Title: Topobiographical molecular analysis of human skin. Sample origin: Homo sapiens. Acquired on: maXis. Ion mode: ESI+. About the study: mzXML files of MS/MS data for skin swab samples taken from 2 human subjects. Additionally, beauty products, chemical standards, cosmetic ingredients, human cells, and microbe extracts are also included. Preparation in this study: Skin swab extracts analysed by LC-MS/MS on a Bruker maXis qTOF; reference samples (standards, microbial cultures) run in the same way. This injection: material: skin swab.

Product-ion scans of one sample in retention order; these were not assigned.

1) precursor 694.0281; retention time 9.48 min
m/e, intensity
115.144, 25
117.126, 31
163.196, 25
173.206, 36
177.143, 23
231.267, 59
255.309, 100
256.315, 29
281.337, 27
283.351, 33
307.359, 36
309.381, 72
310.380, 28
324.392, 24
357.896, 32
360.062, 24
365.236, 35
381.224, 33
405.444, 28
676.885, 25
679.830, 33
685.233, 58
685.749, 50
691.240, 35
691.687, 43
691.738, 41
692.070, 42
692.279, 25

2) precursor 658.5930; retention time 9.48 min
m/e, intensity
109.131, 9
123.120, 8
131.121, 7
149.176, 8
255.310, 19
256.318, 9
269.799, 7
281.255, 7
283.352, 22
284.355, 10
309.203, 8
309.375, 100
310.379, 21
344.352, 8
359.345, 7
365.238, 10
366.368, 8
370.903, 7
377.187, 8
379.442, 7
459.511, 14
625.679, 9
641.772, 22
642.760, 11
655.703, 10
656.198, 7
656.699, 9
656.786, 17

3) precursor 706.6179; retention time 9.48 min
m/e, intensity
95.114, 3
111.081, 5
127.117, 3
161.183, 3
201.190, 3
215.169, 3
229.229, 3
255.312, 7
270.276, 3
283.350, 13
296.353, 3
304.320, 3
309.371, 12
310.380, 7
311.387, 5
365.251, 100
366.255, 33
379.364, 6
405.433, 3
429.400, 3
577.570, 3
584.102, 3
662.671, 3
693.797, 3
702.849, 9
703.781, 3
703.849, 12
704.836, 5

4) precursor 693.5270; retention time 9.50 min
m/e, intensity
109.133, 20
133.173, 21
269.890, 31
351.431, 24
649.888, 24
677.084, 21
679.919, 20
685.454, 61
685.955, 100
686.455, 31
687.922, 26
690.954, 46
691.070, 23
691.463, 25
691.934, 24

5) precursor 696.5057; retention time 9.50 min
m/e, intensity
97.123, 8
155.203, 5
240.848, 5
360.176, 5
545.689, 4
685.955, 9
686.943, 7
690.620, 5
693.970, 100
694.471, 95
694.970, 36

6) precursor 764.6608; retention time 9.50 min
m/e, intensity
177.226, 63
193.205, 66
211.811, 69
213.258, 66
223.283, 63
233.823, 100
251.284, 66
267.313, 71
269.307, 74
299.905, 60
303.362, 60
310.919, 60
337.316, 80
366.381, 60
469.138, 57
480.702, 66
515.725, 66
525.176, 66
565.786, 100
648.748, 63
748.078, 83
756.321, 60
762.032, 69
762.070, 97
762.569, 74
763.130, 100

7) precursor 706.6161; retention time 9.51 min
m/e, intensity
110.037, 4
111.117, 6
111.152, 5
131.165, 4
132.173, 4
166.193, 4
201.238, 5
205.249, 4
213.273, 4
263.248, 4
265.308, 4
286.707, 5
297.273, 4
298.931, 4
365.367, 100
366.369, 33
367.367, 6
382.832, 4
434.651, 4
692.832, 4
703.059, 7
703.301, 3
703.952, 4
704.082, 16
704.953, 8
705.074, 17

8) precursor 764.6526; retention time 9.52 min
m/e, intensity
135.162, 35
215.270, 37
240.851, 74
261.197, 40
279.333, 35
285.322, 45
307.376, 35
338.123, 39
346.143, 42
365.370, 100
381.460, 39
521.731, 40
565.797, 61
644.560, 35
670.841, 37
678.010, 35
698.919, 37
700.382, 35
751.107, 35
762.046, 50
763.139, 71

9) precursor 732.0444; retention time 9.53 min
m/e, intensity
175.209, 43
349.399, 40
366.374, 42
393.470, 34
413.664, 36
564.734, 34
714.075, 40
728.967, 45
729.803, 42
729.991, 54
730.010, 100

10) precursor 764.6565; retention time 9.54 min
m/e, intensity
105.066, 6
115.145, 9
121.141, 6
123.151, 5
135.152, 5
137.170, 5
161.150, 6
173.206, 19
206.205, 6
224.247, 5
231.266, 11
281.337, 5
283.351, 100
284.357, 20
285.355, 10
307.358, 9
309.379, 9
313.337, 5
328.870, 5
341.358, 5
356.903, 5
359.877, 7
362.394, 6
493.476, 6
676.791, 5
761.076, 6
762.813, 9
762.889, 13

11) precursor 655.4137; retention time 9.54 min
m/e, intensity
95.118, 7
108.121, 6
109.138, 6
111.150, 6
122.132, 6
123.120, 6
133.105, 7
153.139, 6
181.176, 6
195.161, 9
277.271, 14
279.278, 7
295.287, 9
296.290, 6
307.354, 9
309.374, 100
310.380, 8
317.276, 6
337.203, 15
338.218, 20
393.404, 6
459.509, 14
460.508, 8
521.384, 7
621.747, 8
641.781, 7
649.667, 6
653.735, 16

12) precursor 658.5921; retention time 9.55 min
m/e, intensity
97.134, 6
105.102, 5
169.212, 5
175.184, 5
233.749, 5
267.258, 5
269.953, 8
278.262, 5
283.347, 7
291.347, 5
306.805, 5
307.359, 5
309.375, 100
310.378, 20
311.380, 10
315.373, 5
325.388, 5
340.367, 5
345.363, 5
360.330, 5
361.341, 5
459.511, 12
460.517, 12
615.649, 5
620.731, 6
641.771, 11
655.721, 5
656.692, 9

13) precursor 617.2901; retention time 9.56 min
m/e, intensity
111.077, 30
122.140, 29
129.090, 38
168.141, 24
177.145, 52
244.010, 22
269.331, 51
273.266, 33
281.349, 24
293.341, 25
301.313, 25
309.374, 91
310.377, 52
337.201, 33
338.213, 22
345.234, 28
365.254, 24
377.318, 30
377.349, 23
553.544, 22
597.655, 22
597.744, 22
599.528, 28
601.509, 100
603.511, 28
614.658, 29
615.644, 38
615.686, 25

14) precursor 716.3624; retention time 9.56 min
m/e, intensity
101.088, 7
105.065, 27
105.101, 5
106.072, 4
111.081, 8
123.080, 12
177.147, 100
178.150, 15
201.173, 5
240.766, 5
283.352, 15
307.359, 8
309.375, 8
351.365, 5
377.314, 57
378.315, 19
402.374, 7
505.404, 10
577.487, 13
578.486, 10
683.787, 5
699.564, 14
700.559, 5
712.797, 7
713.605, 24
713.763, 6
714.597, 14
714.762, 4

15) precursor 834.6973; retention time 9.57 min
m/e, intensity
107.114, 7
117.127, 11
145.148, 7
167.103, 7
175.130, 7
185.186, 8
233.246, 12
240.248, 10
269.806, 7
307.355, 7
309.375, 100
310.373, 22
311.387, 13
332.359, 9
345.308, 9
359.372, 7
365.249, 9
369.365, 10
447.108, 7
531.086, 7
559.582, 8
563.523, 9
640.641, 10
641.044, 9
821.942, 8
831.879, 11
832.854, 11
832.960, 16

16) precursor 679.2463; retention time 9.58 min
m/e, intensity
123.982, 2
177.145, 3
219.272, 2
255.313, 3
256.317, 3
269.326, 3
283.352, 16
284.353, 7
309.373, 4
323.391, 2
337.211, 54
337.417, 5
338.213, 12
338.414, 3
339.213, 3
365.250, 100
366.254, 32
367.256, 3
368.266, 3
675.732, 6
675.816, 3
676.197, 2
676.419, 3
676.694, 9
676.736, 3
676.820, 13
677.200, 6
677.706, 11

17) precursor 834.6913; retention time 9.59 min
m/e, intensity
95.115, 10
115.113, 6
117.104, 7
117.127, 9
131.130, 7
133.132, 12
161.188, 7
173.205, 7
192.208, 7
203.232, 7
213.222, 7
219.202, 8
223.239, 7
244.240, 7
279.278, 6
301.337, 7
301.807, 8
304.310, 8
307.361, 18
309.378, 100
310.380, 33
315.688, 8
361.720, 8
377.307, 7
578.460, 8
831.359, 9
831.849, 10
832.940, 13

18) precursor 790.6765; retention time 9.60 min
m/e, intensity
99.074, 16
117.130, 16
121.137, 19
153.137, 19
175.185, 17
207.163, 17
227.271, 15
243.204, 15
250.278, 19
251.210, 15
272.291, 16
308.368, 28
309.376, 100
310.377, 25
312.386, 19
313.371, 15
323.382, 16
337.208, 19
380.078, 16
421.799, 15
473.007, 16
473.496, 22
501.454, 16
721.555, 17
787.786, 19
787.846, 27
788.835, 19
788.921, 47

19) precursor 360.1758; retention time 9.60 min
m/e, intensity
105.065, 25
106.071, 4
106.912, 1
107.984, 2
136.129, 2
163.021, 2
163.126, 100
164.128, 16
164.196, 2
177.072, 2
181.144, 2
295.310, 2

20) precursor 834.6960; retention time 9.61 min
m/e, intensity
97.885, 64
101.121, 78
123.159, 75
183.212, 64
222.229, 61
227.091, 97
235.273, 58
246.143, 61
269.885, 61
365.366, 78
366.360, 89
736.446, 58
818.125, 61
831.146, 86
833.106, 64
833.160, 100

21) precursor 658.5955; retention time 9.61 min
m/e, intensity
179.209, 58
184.233, 44
209.257, 48
224.214, 40
225.215, 38
227.766, 38
235.273, 38
245.289, 44
269.885, 44
365.364, 44
377.454, 42
459.653, 100
460.655, 66
545.732, 38
640.432, 46
641.970, 72
642.982, 90
647.396, 42
655.686, 38
655.926, 42
656.912, 62

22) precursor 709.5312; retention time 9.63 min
m/e, intensity
97.117, 2
177.222, 3
201.238, 3
254.309, 2
273.343, 3
328.263, 2
365.364, 100
366.371, 32
367.371, 3
377.427, 2
383.388, 3
393.473, 3
401.471, 4
402.472, 2
601.695, 2
664.904, 2
701.487, 2
706.272, 3
706.904, 2
706.974, 3
707.045, 2
707.938, 2
708.026, 23
709.537, 2

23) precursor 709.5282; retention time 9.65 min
m/e, intensity
101.129, 2
176.211, 1
201.235, 2
273.338, 2
365.366, 100
366.369, 28
367.369, 7
401.468, 3
676.968, 1
706.467, 2
706.936, 1
707.006, 4
707.055, 1
707.093, 2
707.453, 3
707.733, 1
707.816, 2
707.932, 2

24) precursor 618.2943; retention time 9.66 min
m/e, intensity
105.100, 25
111.113, 100
116.973, 27
177.203, 41
179.222, 29
206.253, 27
226.261, 27
255.312, 29
341.944, 27
345.343, 24
347.976, 27
356.997, 25
377.446, 54
378.431, 27
399.435, 25
444.670, 28
479.559, 29
554.828, 25
599.845, 25
601.699, 88
602.704, 65
615.345, 27
615.874, 31
615.947, 35

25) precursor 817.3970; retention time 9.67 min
m/e, intensity
93.131, 34
105.097, 34
177.201, 100
201.241, 33
202.242, 34
255.317, 32
269.894, 38
273.336, 47
298.930, 34
365.364, 74
366.372, 49
377.442, 34
399.417, 47
402.473, 34
441.488, 60
545.581, 36
577.657, 51
599.670, 49
671.386, 34
697.809, 40
778.918, 41
800.956, 44
813.941, 47
814.152, 73
814.643, 36
814.961, 52
815.074, 42
815.163, 59

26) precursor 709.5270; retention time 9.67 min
m/e, intensity
133.168, 3
273.340, 3
294.361, 2
365.366, 100
366.367, 39
367.375, 4
456.117, 2
485.693, 2
536.751, 2
551.760, 2
559.838, 2
627.780, 2
661.063, 2
675.975, 2
697.883, 2
706.605, 2
706.965, 4
707.051, 2
707.092, 2
708.020, 12

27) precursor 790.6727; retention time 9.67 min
m/e, intensity
129.154, 48
132.164, 52
133.179, 52
145.191, 48
177.198, 48
201.237, 50
240.851, 55
250.090, 45
269.891, 52
312.129, 50
331.395, 50
337.317, 77
339.866, 52
367.455, 57
446.538, 45
609.110, 66
618.719, 48
706.954, 70
721.778, 77
787.115, 61
789.155, 100

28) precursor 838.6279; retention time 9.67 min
m/e, intensity
119.157, 23
270.892, 21
411.502, 19
500.807, 23
501.653, 19
593.141, 26
814.532, 23
835.225, 69
836.078, 32
836.231, 100
836.388, 19
836.591, 21
837.089, 27

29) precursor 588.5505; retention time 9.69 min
m/e, intensity
133.174, 61
163.006, 46
201.243, 100
212.263, 49
229.793, 51
310.116, 56
337.308, 49
506.311, 46
521.538, 37
552.821, 46
568.815, 56
569.869, 37
571.751, 63
571.889, 71
573.881, 49
574.867, 34
585.637, 49
585.810, 44
586.910, 83

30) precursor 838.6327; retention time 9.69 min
m/e, intensity
111.151, 28
203.796, 27
337.323, 34
541.455, 26
615.741, 26
830.136, 27
830.622, 30
835.229, 72
835.905, 41
836.095, 82
836.234, 100
836.487, 45
836.624, 42
837.097, 40

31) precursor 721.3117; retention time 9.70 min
m/e, intensity
105.098, 96
111.114, 26
123.123, 39
177.202, 100
178.206, 23
240.846, 52
269.889, 55
298.929, 45
327.965, 26
377.430, 33
378.437, 53
381.353, 32
521.729, 29
714.495, 40
714.986, 24
718.850, 28
719.071, 28
719.804, 38

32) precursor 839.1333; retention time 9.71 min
m/e, intensity
175.219, 35
177.197, 39
328.397, 37
356.291, 40
380.376, 39
407.418, 37
468.699, 40
485.658, 39
546.717, 45
629.880, 37
663.073, 42
723.613, 40
764.101, 35
835.222, 71
836.082, 100
836.175, 63
836.229, 90
837.089, 47
837.237, 97
837.580, 37

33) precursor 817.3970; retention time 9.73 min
m/e, intensity
105.097, 16
111.114, 43
123.121, 35
127.156, 16
169.212, 16
177.202, 100
183.219, 28
201.236, 48
237.297, 16
273.335, 35
340.802, 16
345.346, 28
366.373, 17
401.469, 21
405.229, 16
423.477, 18
441.485, 28
496.582, 16
533.623, 16
545.575, 20
559.613, 16
577.658, 19
579.679, 22
599.659, 23
703.981, 20
814.141, 39
815.152, 30
815.885, 19

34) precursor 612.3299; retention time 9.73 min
m/e, intensity
93.914, 9
101.119, 9
105.098, 13
106.104, 19
109.133, 9
111.110, 9
124.121, 11
177.201, 100
195.220, 11
221.266, 11
273.339, 52
274.341, 9
377.432, 47
378.438, 20
401.469, 72
402.483, 29
473.577, 26
474.575, 12
505.570, 19
568.825, 10
573.900, 11
577.668, 21
578.665, 15
591.928, 31
595.678, 30
597.930, 13
599.899, 13
609.889, 15

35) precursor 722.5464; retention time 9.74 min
m/e, intensity
115.146, 2
117.127, 4
145.170, 2
177.147, 8
178.148, 2
245.298, 2
283.351, 24
284.358, 6
345.239, 3
346.246, 2
357.395, 2
377.310, 3
399.300, 3
407.393, 2
411.480, 2
487.483, 2
545.397, 2
599.471, 5
600.468, 3
714.265, 2
714.784, 3
719.420, 2
719.857, 3
720.732, 3
720.792, 4
720.863, 18
722.552, 100

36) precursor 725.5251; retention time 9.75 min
m/e, intensity
105.064, 4
115.148, 7
117.128, 9
173.205, 11
174.210, 3
177.145, 5
243.244, 3
283.350, 4
284.355, 3
311.304, 3
345.252, 4
369.371, 3
399.318, 5
545.407, 3
600.478, 4
601.482, 4
721.375, 3
721.546, 34
721.772, 3
721.865, 10
722.549, 100
722.698, 3
722.780, 37
722.874, 4
723.021, 3
723.284, 44
723.556, 33
723.778, 31

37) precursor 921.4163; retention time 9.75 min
m/e, intensity
105.067, 63
111.080, 21
177.148, 75
229.993, 49
248.008, 35
320.032, 20
322.030, 23
345.233, 47
371.095, 20
377.312, 24
399.311, 24
477.406, 21
545.407, 51
546.412, 25
566.143, 32
567.143, 21
599.470, 29
600.477, 23
658.176, 32
678.194, 100
679.189, 22
745.575, 22
790.244, 99
791.251, 27
799.636, 29
917.763, 21
918.761, 22
919.769, 30

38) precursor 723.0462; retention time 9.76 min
m/e, intensity
105.028, 1
115.110, 1
173.152, 2
177.092, 3
205.079, 1
283.263, 12
284.263, 3
345.128, 2
399.176, 2
412.358, 1
599.282, 3
720.633, 8
721.319, 100
721.510, 1
723.051, 10

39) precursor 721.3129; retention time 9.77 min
m/e, intensity
105.032, 6
115.109, 4
173.153, 3
174.156, 3
177.091, 8
231.192, 3
243.177, 2
269.716, 4
270.217, 2
283.262, 15
284.260, 3
289.236, 2
298.741, 6
299.235, 3
301.224, 3
327.759, 2
359.751, 2
366.283, 2
377.198, 3
378.194, 4
381.106, 2
385.813, 2
405.313, 3
411.364, 2
714.041, 2
718.635, 2
719.607, 3
721.318, 100

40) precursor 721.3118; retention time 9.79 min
m/e, intensity
105.066, 32
115.110, 16
115.147, 25
123.080, 16
173.205, 52
175.186, 14
177.145, 69
178.151, 13
214.224, 25
231.267, 29
232.266, 14
233.248, 20
240.772, 36
241.275, 16
243.250, 14
269.804, 26
272.283, 16
281.327, 13
283.351, 100
284.355, 36
289.333, 14
298.829, 20
414.953, 13
714.263, 29
714.778, 14
716.740, 18
718.751, 14
718.850, 13

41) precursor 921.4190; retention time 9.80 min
m/e, intensity
105.098, 30
123.123, 18
177.201, 100
178.205, 24
183.213, 18
230.068, 19
248.087, 29
257.132, 31
320.142, 19
342.152, 26
343.141, 18
377.431, 34
477.548, 19
545.584, 57
546.301, 19
546.575, 29
566.330, 46
567.322, 27
599.654, 37
600.658, 24
678.410, 88
679.413, 19
790.493, 81
791.498, 19
799.896, 20
800.899, 19
918.056, 25
919.055, 35

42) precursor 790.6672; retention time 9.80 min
m/e, intensity
121.137, 34
123.152, 34
133.165, 39
177.221, 41
178.228, 33
211.825, 52
223.273, 31
264.844, 34
268.325, 33
337.314, 41
377.430, 66
431.347, 33
510.620, 31
514.697, 34
589.780, 33
598.769, 39
629.800, 36
721.766, 31
728.484, 41
770.125, 36
777.916, 31
786.043, 31
787.882, 54
789.165, 100

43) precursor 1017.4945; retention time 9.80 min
m/e, intensity
111.116, 35
177.201, 78
201.237, 57
228.285, 28
262.074, 28
331.094, 28
368.447, 27
377.458, 30
401.467, 59
441.487, 48
442.489, 29
496.576, 49
497.808, 32
533.609, 28
545.583, 45
546.579, 43
569.626, 27
599.658, 59
641.707, 46
642.725, 54
696.156, 28
745.815, 34
799.901, 100
896.024, 35
946.017, 33
981.607, 28
1014.400, 30
1015.880, 39

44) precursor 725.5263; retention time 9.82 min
m/e, intensity
177.200, 9
327.976, 5
337.317, 7
345.343, 4
381.351, 7
600.681, 5
627.890, 4
714.489, 8
714.989, 6
715.497, 5
721.079, 4
721.776, 21
722.096, 6
722.779, 100
723.009, 99
723.097, 5
723.324, 5
723.510, 90
723.786, 37
724.013, 47

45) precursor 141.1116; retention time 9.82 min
m/e, intensity
97.129, 71
98.131, 100
99.131, 71
131.935, 84

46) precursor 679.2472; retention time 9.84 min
m/e, intensity
105.102, 3
173.206, 3
177.143, 2
214.224, 2
231.269, 3
233.246, 3
269.280, 3
283.351, 15
284.353, 4
289.325, 4
298.832, 3
320.339, 2
322.825, 3
337.209, 72
337.270, 2
338.214, 13
339.214, 4
347.373, 2
363.048, 2
365.250, 100
366.254, 32
367.255, 7
439.458, 3
455.089, 2
477.526, 3
556.636, 2
659.788, 3
676.820, 10

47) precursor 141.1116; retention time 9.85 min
m/e, intensity
98.067, 3
108.877, 2
112.086, 33
113.086, 4
114.013, 2
118.969, 2
141.112, 100

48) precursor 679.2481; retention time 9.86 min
m/e, intensity
158.097, 2
163.071, 2
175.166, 2
183.095, 2
185.135, 4
214.156, 4
233.174, 5
255.062, 2
271.214, 2
277.253, 2
283.263, 10
284.267, 5
320.259, 2
337.103, 71
337.229, 2
338.107, 13
339.117, 2
365.134, 100
365.217, 2
366.057, 2
366.138, 31
367.147, 7
397.394, 2
404.904, 2
425.384, 2
540.799, 2
676.619, 4
677.609, 9

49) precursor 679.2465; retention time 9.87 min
m/e, intensity
115.110, 1
141.110, 1
173.151, 1
243.180, 1
283.263, 4
284.267, 2
335.184, 2
337.103, 60
338.107, 7
339.108, 1
365.135, 100
366.137, 22
367.140, 3
663.452, 1
676.608, 4
677.476, 1
677.596, 4

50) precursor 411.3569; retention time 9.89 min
m/e, intensity
91.052, 7
107.032, 5
109.099, 6
115.049, 6
119.086, 6
122.099, 7
123.934, 6
135.118, 10
149.131, 5
159.114, 7
175.954, 5
177.089, 12
188.969, 6
191.181, 6
195.110, 6
231.205, 7
251.040, 15
252.050, 7
261.118, 6
273.026, 5
277.908, 6
343.903, 6
372.050, 7
379.244, 7
395.186, 4
409.269, 5
409.374, 5
411.360, 100

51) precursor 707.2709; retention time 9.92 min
m/e, intensity
145.102, 7
149.054, 7
178.891, 8
185.135, 11
199.115, 8
227.201, 7
232.918, 8
246.839, 7
267.013, 8
282.819, 9
292.928, 7
301.807, 7
351.134, 7
354.851, 7
365.134, 100
366.140, 35
397.061, 7
401.810, 7
445.122, 7
446.298, 8
498.830, 9
527.844, 7
529.485, 8
535.849, 7
560.646, 11
571.079, 9
623.872, 7
704.642, 7

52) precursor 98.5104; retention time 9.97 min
m/e, intensity
90.007, 100
96.960, 49

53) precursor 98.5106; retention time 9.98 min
m/e, intensity
89.009, 48
90.006, 100
96.856, 34
